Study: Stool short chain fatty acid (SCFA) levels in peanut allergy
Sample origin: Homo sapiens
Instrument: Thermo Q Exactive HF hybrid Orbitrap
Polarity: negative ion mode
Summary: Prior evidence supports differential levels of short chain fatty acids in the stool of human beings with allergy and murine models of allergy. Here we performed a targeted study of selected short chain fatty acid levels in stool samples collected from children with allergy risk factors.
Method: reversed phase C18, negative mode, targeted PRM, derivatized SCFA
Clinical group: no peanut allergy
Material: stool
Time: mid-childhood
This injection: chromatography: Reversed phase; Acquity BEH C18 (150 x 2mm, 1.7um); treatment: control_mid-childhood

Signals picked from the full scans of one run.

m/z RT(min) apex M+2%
202.0808 10.84 1.8e4 -
304.1054 10.84 1.8e4 -
281.1269 10.84 1.8e4 -
185.0655 10.84 1.8e4 -
295.1313 10.84 1.7e4 -
319.1425 10.84 1.7e4 -
317.1368 10.84 1.7e4 -
336.1218 10.84 1.7e4 -
366.1435 10.84 1.6e4 -
197.0755 10.84 1.6e4 -
173.0575 10.84 1.5e4 -
216.9369 10.84 1.8e4 -
257.8192 10.84 1.3e4 -
232.9316 10.85 1.9e4 -
312.1722 10.85 1.7e4 -
239.9029 10.85 1.3e4 -
197.9018 10.85 1.9e4 -
226.9177 10.85 1.3e4 -
315.1814 10.87 1.6e4 -
242.1159 10.87 2.3e4 -
206.0931 10.87 2.2e4 -
259.1313 10.87 2.1e4 -
296.0902 10.87 2.1e4 -
185.0571 10.88 2.5e4 -
225.0628 10.88 1.8e4 -
436.1013 10.88 1.9e4 -
373.0105 10.89 1.5e4 -
317.1368 10.89 2.2e4 -
163.0983 10.89 2.2e4 -
233.1154 10.89 2.1e4 -
277.0954 10.89 1.5e4 -
302.1372 10.90 2.0e4 -
216.9655 10.91 5.1e4 -
199.0759 10.91 3.8e4 -
241.0944 10.91 2.7e4 -
336.1217 10.91 2.1e4 -
156.0769 10.91 1.7e4 -
185.0576 10.91 3.2e4 -
174.0302 10.91 2.8e4 -
268.0844 10.91 2.7e4 -
256.1032 10.91 2.5e4 -
242.0792 10.91 2.4e4 -
313.1058 10.91 2.3e4 -
229.0921 10.91 2.2e4 -
174.0495 10.91 2.2e4 -
322.1423 10.91 2.2e4 -
229.1205 10.91 2.1e4 -
252.0739 10.91 1.8e4 -
294.1213 10.91 1.8e4 -
226.0922 10.91 1.7e4 -
200.0825 10.91 1.6e4 -
159.0556 10.92 2.9e4 -
205.0920 10.92 2.6e4 -
284.1154 10.92 2.3e4 -
168.0559 10.92 2.2e4 -
298.1423 10.92 2.2e4 -
292.1319 10.92 2.1e4 -
244.1031 10.92 2.1e4 -
266.0795 10.92 2.1e4 -
362.1487 10.92 2.0e4 -
347.1376 10.92 1.9e4 -
302.1009 10.92 1.8e4 -
212.9826 10.92 1.8e4 -
378.1437 10.92 1.8e4 -
355.1277 10.92 1.8e4 -
268.1318 10.92 1.7e4 -
233.0871 10.92 1.7e4 -
241.0731 10.92 1.7e4 -
173.0576 10.92 1.7e4 -
198.0668 10.92 1.9e4 -
314.1011 10.92 1.6e4 -
180.0601 10.94 1.9e4 -
150.9460 10.94 1.5e4 -
207.9341 10.95 2.2e4 -
154.9178 10.95 1.5e4 -
303.1113 10.96 1.9e4 -
177.0663 10.96 1.8e4 -
216.9368 10.96 1.8e4 -
225.7956 10.98 1.5e4 -
